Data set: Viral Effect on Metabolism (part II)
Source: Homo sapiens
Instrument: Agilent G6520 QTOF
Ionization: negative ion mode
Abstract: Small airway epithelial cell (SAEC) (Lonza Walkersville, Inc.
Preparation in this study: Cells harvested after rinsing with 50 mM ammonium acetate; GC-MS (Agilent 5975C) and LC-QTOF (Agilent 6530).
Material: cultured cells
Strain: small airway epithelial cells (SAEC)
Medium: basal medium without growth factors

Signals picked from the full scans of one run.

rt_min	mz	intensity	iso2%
7.13	966.998	5.4e4	-
7.13	805.986	5.4e4	-
7.13	966.000	4.2e4	-
7.13	1033.987	2.9e4	-
7.13	1040.041	2.3e4	-
7.13	996.012	2.2e4	-
7.13	1176.234	1.6e4	-
7.13	955.973	1.4e4	-
7.13	120.038	9.9e3	-
7.15	265.147	5.3e3	-
7.17	145.062	7.4e5	1
7.17	127.051	6.6e4	-
7.17	128.037	2.3e4	-
7.17	109.041	6.0e3	-
7.18	129.055	6.0e3	-
7.23	285.100	1.7e4	-
7.25	357.128	1.8e4	-
7.28	193.053	1.1e4	-
7.28	253.073	4.8e3	-
7.30	207.069	7.2e4	-
7.35	247.048	4.3e3	-
7.38	116.072	6.0e3	-
7.40	177.042	5.1e3	-
7.43	481.162	3.0e4	-
7.45	649.214	1.0e4	-
7.47	343.093	1.0e4	-
7.48	175.043	9.9e4	-
7.48	208.071	9.9e3	-
7.48	242.075	5.0e3	-
7.48	817.265	4.4e3	-
7.50	313.112	1.5e5	-
7.50	248.972	1.4e4	-
7.60	335.094	3.7e4	-
7.62	172.957	5.2e3	-
7.63	118.051	1.3e4	-
7.63	671.195	7.4e3	-
7.67	503.144	1.9e4	-
7.68	336.097	5.5e3	-
7.70	313.000	4.3e3	-
7.72	167.043	8.8e4	-
7.72	397.069	7.9e3	-
7.72	263.032	5.2e3	-
7.73	357.076	2.5e4	-
7.73	525.126	1.2e4	-
7.73	273.008	1.1e4	-
7.73	547.114	5.9e3	-
7.77	286.101	9.2e3	-
7.78	463.039	6.2e3	-
7.78	168.046	6.0e3	-
7.78	693.176	5.0e3	-
7.80	176.045	1.4e4	-
7.85	176.983	6.3e3	-
7.85	289.063	4.4e3	-
7.87	395.113	4.6e3	-
7.88	272.086	4.4e3	-
7.93	249.044	1.5e4	-
7.93	322.112	1.1e4	-
7.93	279.056	4.6e3	-
7.93	331.050	4.5e3	-
7.95	561.102	5.0e3	-
7.97	227.064	4.0e4	-
7.97	393.052	8.3e3	-
7.97	415.034	5.3e3	-
7.98	539.120	5.4e3	-
8.00	257.073	1.5e4	-
8.05	371.070	1.6e4	37
8.12	451.011	4.6e3	-
8.13	431.024	6.6e3	-
8.15	225.002	1.1e4	-
8.17	228.068	4.3e3	-
8.18	488.984	6.1e3	-
8.20	429.028	9.6e3	-
8.22	203.020	6.2e4	34
8.22	260.979	8.5e3	-
8.22	486.987	6.2e3	-
8.22	544.950	5.0e3	-
8.23	546.942	6.0e3	46
8.23	262.977	5.6e3	-
8.25	320.936	5.4e3	-
8.25	376.895	5.2e3	-
8.27	282.961	4.8e3	-
8.28	309.070	8.3e3	-
8.28	212.021	6.8e3	-
8.28	378.893	5.9e3	-
8.28	262.981	5.8e3	-
8.30	318.937	5.6e3	-
8.37	94.925	5.7e3	-
8.37	305.022	4.5e3	-
8.38	92.928	9.1e3	-
8.40	261.056	4.3e3	-
8.43	523.054	5.1e3	-
8.45	463.099	8.8e3	46
8.48	405.141	1.1e4	-
8.48	521.058	6.1e3	-
8.75	459.053	4.4e3	-
8.78	483.097	4.8e3	-
8.80	577.110	5.1e3	-
8.82	414.141	8.2e3	-
8.82	579.167	4.6e3	-
8.90	376.986	5.2e3	-
8.93	392.159	1.2e4	-
8.95	374.989	7.0e3	-
9.02	154.062	7.5e4	-
9.08	155.064	6.5e3	-
9.17	116.972	1.0e4	-
9.23	131.046	6.3e3	-
9.23	131.081	5.7e3	-
9.27	118.969	4.7e3	-
9.30	173.104	2.2e4	-
9.33	411.201	4.7e3	-
9.43	848.917	5.5e3	-
9.47	991.084	8.3e3	-
9.52	788.961	9.6e3	-
9.53	1051.040	4.5e3	-
9.57	993.081	5.7e3	-
9.58	268.800	5.2e3	-
9.60	185.994	5.4e3	-
9.62	846.920	6.1e3	-
9.63	472.919	1.2e4	-
9.63	790.958	6.9e3	-
9.63	526.883	5.8e3	-
9.67	586.838	5.3e3	-
9.68	468.924	1.8e4	-
9.70	729.005	1.1e4	-
9.70	249.037	7.5e3	-
9.70	354.010	6.6e3	-
9.70	674.046	5.7e3	-
9.70	786.964	5.6e3	-
9.72	588.836	4.8e3	-
9.75	357.006	9.2e3	-
9.77	355.005	3.9e4	-
9.77	675.041	1.0e4	-
9.77	1049.043	6.1e3	-
9.78	673.044	2.4e4	-
9.78	470.921	2.2e4	-
9.78	671.046	2.2e4	-
9.78	530.877	7.1e3	-
9.78	160.842	4.3e3	-
9.80	412.963	2.8e4	-
9.80	247.040	1.8e4	-
9.80	617.083	9.0e3	-
9.80	528.880	8.9e3	-
9.80	733.000	8.9e3	-
9.80	299.047	8.5e3	-
9.82	353.007	5.6e4	-
9.82	616.087	7.1e3	-
9.83	298.049	1.6e4	-
9.83	731.002	1.5e4	-
9.85	410.966	2.9e4	-
9.87	356.007	4.7e3	-
9.88	295.050	4.3e5	37
9.88	955.971	1.1e4	-
9.90	261.060	7.0e3	-
9.90	989.086	5.7e3	-
9.92	414.961	1.0e4	18
9.95	672.049	4.8e3	-
9.98	613.088	4.4e4	77
10.00	186.045	1.9e4	-
10.00	933.125	1.2e4	-
10.00	931.128	1.0e4	-
10.00	115.022	4.5e3	-
10.00	148.981	4.3e3	-
10.02	187.042	8.5e4	-
10.02	146.983	1.3e4	-
10.02	1191.209	4.7e3	-
10.03	555.129	7.2e4	46
10.03	873.169	1.8e4	85
10.03	89.025	6.6e3	-
10.03	935.123	5.6e3	-
10.05	1133.251	9.4e3	94
10.05	1010.027	6.1e3	-
10.05	201.037	5.5e3	-
10.07	815.210	4.3e4	51
10.07	171.027	1.4e4	-
10.07	1193.206	6.1e3	53
10.07	877.164	5.3e3	-
10.08	407.063	6.7e3	43
10.10	317.031	1.7e4	-
10.10	1075.292	1.5e4	60
10.10	377.051	1.2e4	40
10.12	349.104	2.7e4	7
10.12	319.028	7.3e3	-
10.12	431.108	4.5e3	-
10.13	577.111	1.0e4	-
10.13	371.086	5.2e3	-
10.15	837.192	6.1e3	-
10.23	759.251	2.2e4	-
10.23	321.092	1.5e4	-
10.25	757.252	1.1e5	-
10.25	320.096	2.9e4	-
10.25	1019.332	2.0e4	14
10.25	743.178	4.6e3	-
10.27	579.173	3.4e4	-
10.27	995.351	1.1e4	-
10.27	839.251	8.9e3	26
10.27	402.099	8.7e3	-
10.28	497.171	6.9e5	11
10.28	661.174	1.3e4	-
10.28	861.236	5.7e3	-
10.28	581.170	5.1e3	-
